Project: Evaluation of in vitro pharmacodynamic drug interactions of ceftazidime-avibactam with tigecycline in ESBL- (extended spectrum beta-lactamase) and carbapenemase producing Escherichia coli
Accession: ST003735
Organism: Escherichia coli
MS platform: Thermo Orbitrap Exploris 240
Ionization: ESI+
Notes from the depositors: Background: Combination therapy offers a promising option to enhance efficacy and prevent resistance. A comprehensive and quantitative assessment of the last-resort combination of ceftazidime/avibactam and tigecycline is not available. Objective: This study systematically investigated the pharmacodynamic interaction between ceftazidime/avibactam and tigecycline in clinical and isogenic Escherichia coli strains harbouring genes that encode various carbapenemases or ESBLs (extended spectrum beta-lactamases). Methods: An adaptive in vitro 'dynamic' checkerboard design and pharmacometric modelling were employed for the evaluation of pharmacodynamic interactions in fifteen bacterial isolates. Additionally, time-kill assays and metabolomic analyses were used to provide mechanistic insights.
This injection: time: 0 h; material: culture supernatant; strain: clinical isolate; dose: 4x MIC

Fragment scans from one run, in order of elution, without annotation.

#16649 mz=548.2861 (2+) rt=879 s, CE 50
m/z RA
228.4057 100
228.4526 48
320.1685 23
169.1094 22
201.1007 20
201.2889 19
127.0861 18

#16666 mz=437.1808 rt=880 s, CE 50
m/z RA
228.4114 100
70.0651 84
84.0810 34
228.4715 24
358.7821 23
87.7886 23
102.6802 21
228.5134 21

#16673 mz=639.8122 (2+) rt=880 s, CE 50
m/z RA
639.8134 100
582.3011 67
228.4120 62
143.0815 31
950.4700 30
171.0770 29
175.1184 23
644.4233 19
364.9836 18
247.7632 17

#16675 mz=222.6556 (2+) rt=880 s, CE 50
m/z RA
70.0650 100
228.4219 63
60.0556 29
175.1181 13
86.0965 12
116.0713 12
84.0806 10
69.3990 9
76.6348 9
102.0745 9
127.2372 9
69.8024 8
68.2490 8

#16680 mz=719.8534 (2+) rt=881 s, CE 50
m/z RA
719.8525 100
228.4293 83
228.3990 45
634.8023 42
984.4591 26
626.2889 23
159.5785 21

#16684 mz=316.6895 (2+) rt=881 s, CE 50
m/z RA
84.0806 100
228.4162 40
70.0650 26
86.0965 23
74.0600 22
129.1024 16
241.1295 14
130.0861 11
284.8797 9
89.6929 9
72.0807 9
167.5038 9
79.4055 8
254.1567 8

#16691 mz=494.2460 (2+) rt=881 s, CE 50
m/z RA
228.4224 100
129.1025 36
173.0562 26
331.2083 26
744.3976 17
145.0604 16
372.7077 14
446.2309 12
171.0766 11
389.8922 10
724.4009 10
517.7147 9

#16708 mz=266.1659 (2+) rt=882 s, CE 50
m/z RA
84.0807 100
70.0650 62
129.1020 19
228.4300 15
112.0871 12
130.0865 12
110.0714 12
225.1715 11
242.1972 9
60.0557 9
86.0966 8
69.0698 8
157.1084 7
147.1122 7

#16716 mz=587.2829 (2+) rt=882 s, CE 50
m/z RA
228.4294 100
228.3975 45
303.1801 24
587.2841 24
259.2014 13
375.7376 13

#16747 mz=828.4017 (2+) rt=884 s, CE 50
m/z RA
171.0761 100
388.2198 86
228.4203 68
1240.5897 60
756.8809 43
242.1143 41
1241.5916 30
300.1196 30
389.2233 24
567.2538 21
1269.5820 21
302.7239 17
805.8560 16

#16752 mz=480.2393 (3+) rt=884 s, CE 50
m/z RA
228.4173 100
171.0773 22
578.2798 22
501.2403 19
155.8874 18
578.7827 17
501.7447 17
192.7378 16
635.3082 16
209.0471 15
739.4268 15
491.0268 15
987.5214 15
986.5956 15

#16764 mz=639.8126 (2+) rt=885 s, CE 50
m/z RA
228.4178 100
639.8149 50
582.3052 44
466.3432 23
256.1356 23
155.0819 21
171.4852 20
134.7428 20
147.2026 18

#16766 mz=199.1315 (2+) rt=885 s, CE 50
m/z RA
84.0806 100
86.0962 67
228.4053 60
110.0709 46
228.4363 23
116.0340 16
156.0771 14
70.0652 13
187.7788 11
218.9501 11
72.0803 11
202.5525 10
55.1761 10
75.6493 10

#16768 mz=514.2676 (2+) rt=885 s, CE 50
m/z RA
228.4263 100
129.1022 31
110.0714 22
224.5821 19
288.2041 19
140.1341 18
375.6755 16

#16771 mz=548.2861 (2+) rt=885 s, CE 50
m/z RA
228.4327 100
228.3964 58
162.8016 40
228.3805 38
249.8079 33
228.3212 32
312.1230 30
161.4022 26

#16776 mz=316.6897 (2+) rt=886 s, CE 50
m/z RA
84.0807 100
70.0651 25
86.0963 23
241.1285 20
129.1024 17
130.0864 14
74.0598 14
258.1559 9
112.0873 9
147.1129 7
228.4265 7
115.0864 7
199.1079 6
138.0658 6

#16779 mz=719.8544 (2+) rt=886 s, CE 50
m/z RA
719.8558 100
634.8032 42
171.0765 25
228.4188 19
626.2930 18
541.2554 18
635.3046 15
175.1187 10
541.7604 10
626.7866 10
218.1843 6

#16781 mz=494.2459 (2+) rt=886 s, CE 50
m/z RA
228.4175 100
129.1027 38
446.2370 22
331.2089 22
173.0565 17
744.4019 17
175.1193 13
372.7048 12
143.0821 12
148.4778 11
361.4437 10
145.0609 9
197.1946 9
256.0988 9

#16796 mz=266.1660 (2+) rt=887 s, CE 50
m/z RA
84.0807 100
70.0651 57
110.0710 38
228.4019 23
228.4339 20
129.1023 16
130.0865 13
225.1710 12
60.0556 10
69.0700 10
231.1247 9
112.0864 8
67.0543 7
242.1976 7

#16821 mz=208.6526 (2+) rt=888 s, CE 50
m/z RA
84.0806 100
70.0651 83
228.4066 72
228.4383 20
84.0445 17
175.1190 14
86.0965 13
60.0558 12
288.2029 10
181.0967 10
69.0698 8
60.0443 7
313.3006 6
138.5427 6

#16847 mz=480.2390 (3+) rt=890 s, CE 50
m/z RA
501.2396 100
171.0763 97
228.4261 70
578.2817 47
549.7722 45
234.9236 36
439.8051 35
208.6201 33

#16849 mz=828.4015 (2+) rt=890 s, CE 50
m/z RA
171.0766 100
1240.5957 81
228.4256 75
300.1195 50
388.2213 33
1027.4502 33
1268.5917 32
1655.5438 31
154.2988 25
363.0922 25
177.0932 24

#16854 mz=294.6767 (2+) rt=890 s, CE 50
m/z RA
84.0807 100
228.4278 79
70.0651 21
228.3960 21
197.1041 17
86.0963 16
130.0864 14
214.1310 14
129.1032 13
360.2117 8
113.4679 7
100.2646 7
147.6605 7

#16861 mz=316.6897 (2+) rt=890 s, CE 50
m/z RA
84.0807 100
70.0651 22
86.0964 18
74.0600 17
129.1024 17
241.1285 16
130.0857 15
228.4021 11
228.4345 9
112.0872 8
258.1552 8
147.1122 7
486.2669 7
223.1190 6

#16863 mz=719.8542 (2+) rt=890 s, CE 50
m/z RA
719.8549 100
634.8015 36
171.0761 24
626.2898 22
541.2568 19
984.4521 15
635.3034 11
710.8536 10
228.4077 9
541.7594 9
549.7749 8
175.1191 7
1251.6042 6
149.4373 5

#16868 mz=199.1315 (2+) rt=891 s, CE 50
m/z RA
84.0807 100
86.0964 65
110.0708 44
228.4158 40
72.0809 17
74.0964 13
156.0769 10
153.1020 10
70.0649 10
154.7719 9
69.0698 9
313.3566 9

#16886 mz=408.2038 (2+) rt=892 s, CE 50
m/z RA
228.4324 100
228.4002 72
572.2463 13
231.2073 9
149.1880 9

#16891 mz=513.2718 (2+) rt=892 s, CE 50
m/z RA
129.1022 100
769.3794 48
228.4240 36
433.2804 28
158.1787 27
597.3353 26
162.4753 25
140.1382 21

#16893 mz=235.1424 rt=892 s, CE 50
m/z RA
84.0807 100
85.0840 96
130.1059 5
110.0711 4
56.0495 4
129.1023 3
60.0442 3
218.1209 2
70.0651 2

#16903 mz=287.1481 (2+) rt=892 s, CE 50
m/z RA
110.0709 100
70.0651 89
74.0599 87
84.0810 50
120.0811 41
116.0345 41
185.1042 36
112.0875 26
228.4063 26
145.0601 22
122.0713 19
379.2120 18
162.7247 16
253.3601 16

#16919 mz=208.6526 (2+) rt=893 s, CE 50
m/z RA
84.0806 100
70.0650 46
86.0964 17
228.4150 12
175.1190 12
84.0444 11
288.2038 10
157.1079 9
181.0968 7
69.0698 7
56.0496 6
112.0870 5
60.0557 5
222.7616 5

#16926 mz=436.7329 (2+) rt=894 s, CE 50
m/z RA
228.4249 100
129.1027 29
101.0711 15
446.2362 15
331.2083 14
228.3942 14
372.7016 12
175.1192 12
631.3536 10
744.3837 10
173.2783 9
831.7135 8
191.2833 8
143.0824 8

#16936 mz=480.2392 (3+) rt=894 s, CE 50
m/z RA
228.4073 100
578.2797 61
501.2408 54
228.4372 53
578.7961 33
171.0761 31
267.2992 28
393.9451 25
382.9481 25
501.7472 25
308.7464 24
560.1269 23
172.0463 23
348.0235 23

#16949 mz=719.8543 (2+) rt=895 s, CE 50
m/z RA
719.8537 100
634.8038 35
541.2514 34
171.0766 28
228.4021 16
228.4309 16
984.4587 12
175.1187 11
626.2894 11
505.9915 10
982.9154 9
1199.3116 8
374.5518 8
150.6549 8

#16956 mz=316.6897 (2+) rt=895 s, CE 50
m/z RA
228.4326 100
228.4004 77
84.0804 63
74.0602 23
70.0650 15
129.1015 12
362.1457 12
72.0806 12
147.1120 12
130.0860 11
169.6211 11
313.4494 10

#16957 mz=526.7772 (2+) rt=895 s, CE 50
m/z RA
228.4257 100
228.3950 14
110.0715 9
852.9260 8
129.1026 8
256.5119 6

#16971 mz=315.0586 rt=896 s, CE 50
m/z RA
170.0454 100
84.0444 95
70.0650 79
70.0288 68
102.0555 62
64.0666 46

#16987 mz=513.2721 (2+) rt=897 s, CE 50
m/z RA
228.4263 100
129.1024 89
769.3841 45
127.0869 28
217.8028 17
229.6250 17
138.9523 16
157.4213 16
582.3416 16
313.9295 14

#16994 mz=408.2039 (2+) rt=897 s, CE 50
m/z RA
228.4093 100
399.0090 17
151.2070 17
144.3657 17
112.6070 15

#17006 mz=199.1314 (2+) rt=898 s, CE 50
m/z RA
86.0964 100
156.0768 54
110.0710 52
84.0810 50
228.4167 48
69.0698 18
72.0809 16
74.0966 13
84.0718 10
83.7575 10

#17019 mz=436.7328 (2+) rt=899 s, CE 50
m/z RA
129.1019 100
372.7039 44
101.0710 37
446.2372 37
331.2096 36
228.4248 33
631.3519 33
143.0817 24
572.2504 21
429.2162 19
739.8149 17
412.7458 16
316.3824 15
181.8180 13

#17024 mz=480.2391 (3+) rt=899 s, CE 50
m/z RA
228.4307 100
228.3979 44
434.7424 12
339.1188 11
407.2758 11
431.8542 11

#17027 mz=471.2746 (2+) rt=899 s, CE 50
m/z RA
228.4234 100
110.0711 38
173.1293 24
374.9790 20
129.1018 19
143.4280 19
139.3996 16
228.9634 15
246.3923 15

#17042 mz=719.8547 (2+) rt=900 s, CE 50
m/z RA
719.8596 100
228.4160 87
634.8043 44
171.0771 34
696.4135 27
352.7390 27
1181.7583 27
675.1354 23
179.6040 22

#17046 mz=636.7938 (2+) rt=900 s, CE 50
m/z RA
228.4083 100
541.9941 18
306.9860 18
471.7345 17
147.1795 17

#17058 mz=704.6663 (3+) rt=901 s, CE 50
m/z RA
228.4019 100
228.4343 99
683.3340 38
810.9237 34
1928.1842 31
542.4167 28
262.1814 27
652.5767 27
177.7284 26

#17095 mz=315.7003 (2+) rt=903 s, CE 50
m/z RA
84.0807 100
72.0807 30
228.4292 23
228.3988 11
70.0650 7
201.1227 7
502.2916 7
175.1185 7
373.2580 6
631.8292 6
614.0614 6
615.3082 6
214.9103 6
129.1022 6

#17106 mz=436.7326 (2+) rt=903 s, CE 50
m/z RA
228.4174 100
129.1020 54
331.2106 24
446.2395 23
101.0709 19
631.3515 18
175.1208 13
208.9653 12
116.0703 12

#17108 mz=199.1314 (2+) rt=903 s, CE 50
m/z RA
86.0964 100
228.4172 77
110.0711 52
156.0762 39
84.0808 35
69.0699 24
72.0811 21
83.7978 16
295.3839 15
60.8530 14
259.6420 13
59.5566 13

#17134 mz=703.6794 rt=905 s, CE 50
m/z RA
86.0600 100
84.0442 64
350.4191 59
293.2354 52
126.8737 47

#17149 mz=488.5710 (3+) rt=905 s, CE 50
m/z RA
228.4168 100
1336.8685 20
197.1526 17

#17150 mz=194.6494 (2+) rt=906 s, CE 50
m/z RA
84.0807 100
228.4324 76
228.3998 61
70.0652 21
86.0965 18
130.0863 13
148.1114 10
54.5411 9
198.8161 9
78.5966 9
152.7280 8
201.7135 8
88.5154 8
279.1451 8

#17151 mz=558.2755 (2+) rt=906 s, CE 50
m/z RA
228.4260 100
129.1021 40
228.3806 29
228.3629 25
131.2208 23
193.7485 23
270.2457 23
124.3019 22
206.8128 19

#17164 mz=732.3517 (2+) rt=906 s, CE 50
m/z RA
228.4237 100
732.3625 48
582.3022 28
268.1320 11
950.4695 11
691.9156 10
1360.3221 10

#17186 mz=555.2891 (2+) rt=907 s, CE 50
m/z RA
228.4324 100
228.4463 92
129.1020 74
228.3926 73
228.3788 69
127.0866 47

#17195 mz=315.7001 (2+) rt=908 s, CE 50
m/z RA
84.0807 100
228.4061 40
72.0808 35
70.0651 13
228.4370 12
502.2953 12
201.1234 8
175.1184 7
256.5009 7
618.1037 7
503.6871 7
423.7276 6
70.8163 6

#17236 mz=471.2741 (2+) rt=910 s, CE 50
m/z RA
228.4326 100
228.3814 89
173.1283 78
110.0712 66
705.9061 60
157.6019 58
158.4752 55
168.8525 50
106.3591 50
194.1684 48

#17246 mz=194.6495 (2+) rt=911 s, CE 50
m/z RA
84.0807 100
86.0964 47
228.4139 14
129.1024 12
130.0865 8
70.0650 7
135.0435 4
73.3085 4
98.0597 4
58.4168 4
130.5733 3
205.2006 3
366.3213 3

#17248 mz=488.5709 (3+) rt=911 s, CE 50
m/z RA
228.4039 100
228.4325 97
639.8014 92
416.2252 52
414.5289 50
393.8333 45

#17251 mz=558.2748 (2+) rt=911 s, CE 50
m/z RA
228.4302 100
129.1024 94
228.4019 65
331.2069 53
474.2098 50
1089.7906 49
446.2363 49
1089.4736 44
